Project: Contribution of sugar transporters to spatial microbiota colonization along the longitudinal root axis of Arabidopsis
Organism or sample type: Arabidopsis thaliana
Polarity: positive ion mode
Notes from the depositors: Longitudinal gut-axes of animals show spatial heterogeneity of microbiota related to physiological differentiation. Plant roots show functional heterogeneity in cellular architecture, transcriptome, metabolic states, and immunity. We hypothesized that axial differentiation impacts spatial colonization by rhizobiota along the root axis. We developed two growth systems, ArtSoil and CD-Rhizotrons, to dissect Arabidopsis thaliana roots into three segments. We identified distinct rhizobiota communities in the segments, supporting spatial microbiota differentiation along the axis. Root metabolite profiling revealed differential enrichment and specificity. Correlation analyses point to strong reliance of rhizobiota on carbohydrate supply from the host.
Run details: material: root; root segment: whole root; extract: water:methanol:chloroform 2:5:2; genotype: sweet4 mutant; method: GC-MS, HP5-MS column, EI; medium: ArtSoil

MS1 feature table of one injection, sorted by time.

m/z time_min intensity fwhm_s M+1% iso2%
450.2 14.76 3.0e3 2 - -
174.1 14.80 1.7e4 2 - -
317.2 14.80 1.0e4 2 - -
156.1 14.80 9.6e3 2 - -
146.0 14.80 2.3e3 2 - -
318.1 14.80 3.8e3 2 - -
140.0 14.80 3.4e3 2 - -
188.1 14.81 7.6e3 2 - -
273.1 14.81 4.5e3 2 - -
518.3 14.81 4.4e3 2 53 -
428.2 14.81 2.7e3 2 - -
154.1 14.82 1.2e4 2 - -
254.1 14.82 4.9e3 2 - -
406.1 14.82 2.9e3 2 41 20
303.1 14.82 8.8e3 2 28 -
155.0 14.82 3.4e3 3 - -
185.0 14.82 2.7e3 2 - -
389.1 14.86 2.7e3 2 - -
316.1 14.87 2.5e3 2 - -
299.2 14.88 8.7e3 2 - -
294.1 14.90 3.1e3 2 - -
324.1 14.90 3.8e3 2 34 17
223.0 14.90 2.4e3 2 - -
210.1 14.90 5.5e3 2 - -
113.1 14.90 3.6e3 2 - -
163.0 14.91 1.6e4 2 18 12
116.0 14.91 6.4e3 2 - -
216.1 14.91 6.2e3 2 - -
232.1 14.91 6.0e3 2 - -
279.1 14.91 5.9e3 2 - -
145.0 14.91 5.7e3 3 - -
132.0 14.91 4.9e3 4 - -
114.0 14.91 4.8e3 2 - -
342.1 14.91 4.5e3 2 - -
304.1 14.91 4.2e3 2 - -
228.1 14.91 4.0e3 2 - -
128.1 14.91 3.7e3 3 - -
265.1 14.91 3.5e3 2 30 27
209.0 14.91 2.9e3 2 - -
248.1 14.91 2.5e3 2 - -
130.0 14.91 1.8e4 2 - -
190.1 14.91 1.7e4 2 - -
100.0 14.91 1.6e4 2 - -
231.1 14.91 1.6e4 2 - -
221.1 14.91 1.6e4 2 22 -
234.1 14.91 1.4e4 2 - -
177.1 14.91 1.4e4 2 - -
214.1 14.91 1.3e4 2 - -
143.0 14.91 1.2e4 2 19 -
278.1 14.91 1.2e4 2 - -
268.1 14.91 1.2e4 2 - -
101.0 14.91 1.2e4 2 - -
306.1 14.91 1.1e4 2 - -
274.1 14.91 1.1e4 2 - -
203.1 14.91 1.0e4 2 - -
186.1 14.91 1.0e4 2 - -
300.1 14.91 9.9e3 2 27 -
175.0 14.91 9.6e3 2 22 -
337.2 14.91 9.2e3 2 33 18
102.1 14.91 9.0e3 2 - -
243.1 14.91 8.6e3 3 - -
246.1 14.91 8.3e3 2 - -
172.0 14.91 8.3e3 2 - -
244.1 14.91 8.1e3 2 - -
245.1 14.91 7.3e3 2 - -
173.0 14.91 7.3e3 2 - -
83.1 14.91 6.9e3 2 - -
169.0 14.91 6.7e3 2 - -
242.1 14.91 6.7e3 2 - -
365.2 14.91 5.9e3 2 32 16
215.1 14.91 5.7e3 2 - -
269.1 14.91 5.5e3 2 - -
247.1 14.91 5.5e3 2 - -
262.1 14.91 5.2e3 2 - -
275.1 14.91 5.1e3 2 - -
115.0 14.91 5.1e3 3 - -
302.1 14.91 4.9e3 2 - -
188.1 14.91 4.9e3 2 - -
332.1 14.91 4.8e3 2 - -
347.1 14.91 4.7e3 2 35 -
374.1 14.91 4.5e3 2 33 -
331.1 14.91 4.5e3 2 - -
270.1 14.91 4.3e3 2 31 -
259.1 14.91 4.2e3 2 - -
187.0 14.91 4.2e3 2 - -
97.0 14.91 4.2e3 2 - -
344.1 14.91 4.2e3 2 - -
178.1 14.91 3.4e3 2 - -
464.2 14.91 3.3e3 2 43 -
174.0 14.91 3.2e3 2 - -
333.1 14.91 3.2e3 2 - -
88.0 14.91 3.1e3 3 - -
480.3 14.91 3.0e3 2 42 22
364.1 14.91 2.9e3 2 - -
84.0 14.91 2.8e3 3 - -
200.0 14.91 2.7e3 2 - -
196.0 14.91 2.7e3 2 - -
276.1 14.91 2.7e3 2 - -
334.1 14.91 2.5e3 2 - -
358.1 14.91 2.5e3 2 - -
